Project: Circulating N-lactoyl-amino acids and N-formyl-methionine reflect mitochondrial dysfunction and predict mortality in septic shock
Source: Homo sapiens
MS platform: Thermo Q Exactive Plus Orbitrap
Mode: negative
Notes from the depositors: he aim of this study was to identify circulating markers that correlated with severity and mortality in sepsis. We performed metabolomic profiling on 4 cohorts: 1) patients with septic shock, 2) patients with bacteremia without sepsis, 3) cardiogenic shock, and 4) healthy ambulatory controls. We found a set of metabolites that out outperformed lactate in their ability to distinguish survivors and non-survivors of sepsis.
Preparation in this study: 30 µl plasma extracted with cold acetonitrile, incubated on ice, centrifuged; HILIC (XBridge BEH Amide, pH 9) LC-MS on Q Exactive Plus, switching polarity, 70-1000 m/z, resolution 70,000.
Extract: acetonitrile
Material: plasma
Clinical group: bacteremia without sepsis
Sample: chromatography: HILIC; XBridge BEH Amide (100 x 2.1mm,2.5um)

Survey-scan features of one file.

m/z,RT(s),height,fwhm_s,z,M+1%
72.993,131,6.0e5,14,-,-
100.004,131,3.4e5,13,-,-
232.975,131,2.2e5,12,-,-
230.977,131,2.1e5,10,-,-
114.986,131,8.2e4,16,-,-
78.921,131,7.4e4,10,-,-
169.850,131,6.7e4,19,-,-
357.101,131,6.3e4,23,-,-
652.246,131,6.0e4,14,-,-
257.078,131,5.4e4,13,-,-
196.801,131,5.0e4,12,-,-
336.159,131,4.6e4,31,-,-
226.956,131,4.5e4,8,-,-
477.132,131,4.4e4,16,-,-
300.683,131,4.2e4,10,-,-
574.221,131,4.1e4,11,-,-
638.157,131,3.9e4,11,-,-
262.070,131,3.8e4,32,-,-
447.066,131,3.6e4,10,-,-
391.026,131,3.3e4,8,-,-
178.847,132,6.8e4,17,-,-
174.043,132,4.4e4,18,-,-
602.346,132,3.2e4,10,-,-
211.072,133,6.6e5,12,-,-
526.217,133,2.3e5,13,1,33
301.683,133,7.6e4,17,-,-
132.067,133,7.6e4,10,-,-
401.064,133,5.7e4,12,-,-
399.066,133,5.0e4,13,-,-
197.057,133,4.9e4,8,-,-
344.089,133,4.9e4,22,-,-
160.922,133,3.8e4,14,-,-
111.020,134,3.0e5,11,-,-
392.995,134,2.2e5,13,1,16
582.378,134,1.1e5,29,1,34
176.002,134,1.0e5,16,-,-
255.613,134,9.0e4,10,-,-
136.877,134,4.5e4,16,-,-
194.057,134,3.9e4,8,-,-
347.717,134,3.5e4,7,-,-
159.041,134,3.3e4,8,-,-
406.974,134,3.3e4,7,-,-
537.331,136,1.6e5,19,-,-
91.056,136,1.2e5,16,-,-
581.366,136,5.2e4,30,-,-
345.719,136,5.0e4,14,-,-
138.875,136,4.7e4,16,-,-
132.020,136,4.5e4,29,-,-
233.155,136,4.4e4,44,-,-
513.343,136,3.4e4,19,-,-
563.346,136,3.2e4,18,-,-
130.066,137,9.8e5,7,-,-
388.981,137,5.9e5,13,1,19
255.125,137,3.6e5,31,-,-
578.246,137,2.9e5,24,1,34
316.019,137,2.6e5,8,1,14
343.086,137,2.4e5,25,-,-
390.997,137,1.9e5,14,-,-
426.055,137,1.5e5,25,1,19
279.035,137,1.3e5,7,-,-
124.040,137,1.1e5,19,-,-
140.072,137,5.9e4,22,-,-
218.046,137,5.7e4,24,-,-
554.346,138,6.4e5,25,1,32
319.005,138,6.3e5,10,1,9
113.024,138,5.5e5,4,-,-
156.991,138,2.9e5,103,-,-
143.046,138,2.2e5,12,-,-
578.346,138,1.7e5,24,1,43
113.061,138,1.5e5,20,-,-
135.045,138,1.4e5,18,-,-
281.033,138,1.4e5,8,-,-
310.059,138,1.2e5,23,-,-
105.038,138,6.8e4,22,-,-
115.015,138,6.3e4,14,-,-
241.758,138,4.2e4,6,-,-
269.130,138,3.6e4,14,-,-
117.056,138,3.4e4,14,-,-
142.051,138,3.3e4,19,-,-
199.109,139,5.0e5,12,1,10
167.082,139,4.8e5,18,1,11
259.130,139,1.5e5,12,-,-
140.986,139,1.0e5,16,-,-
329.070,139,1.0e5,20,-,-
125.047,139,9.7e4,12,-,-
255.768,139,9.1e4,8,-,-
183.027,139,5.9e4,14,-,-
139.051,139,5.9e4,14,-,-
244.028,139,5.7e4,13,-,-
289.039,139,5.5e4,20,-,-
161.028,139,5.1e4,13,-,-
182.008,139,4.8e4,12,-,-
345.156,139,4.4e4,35,-,-
984.517,139,3.7e4,12,-,-
239.079,141,5.9e5,12,1,11
235.085,141,8.1e4,11,-,-
223.134,141,6.9e4,25,-,-
242.115,141,3.6e4,11,-,-
194.997,142,6.8e5,18,1,6
275.055,142,2.6e5,11,-,-
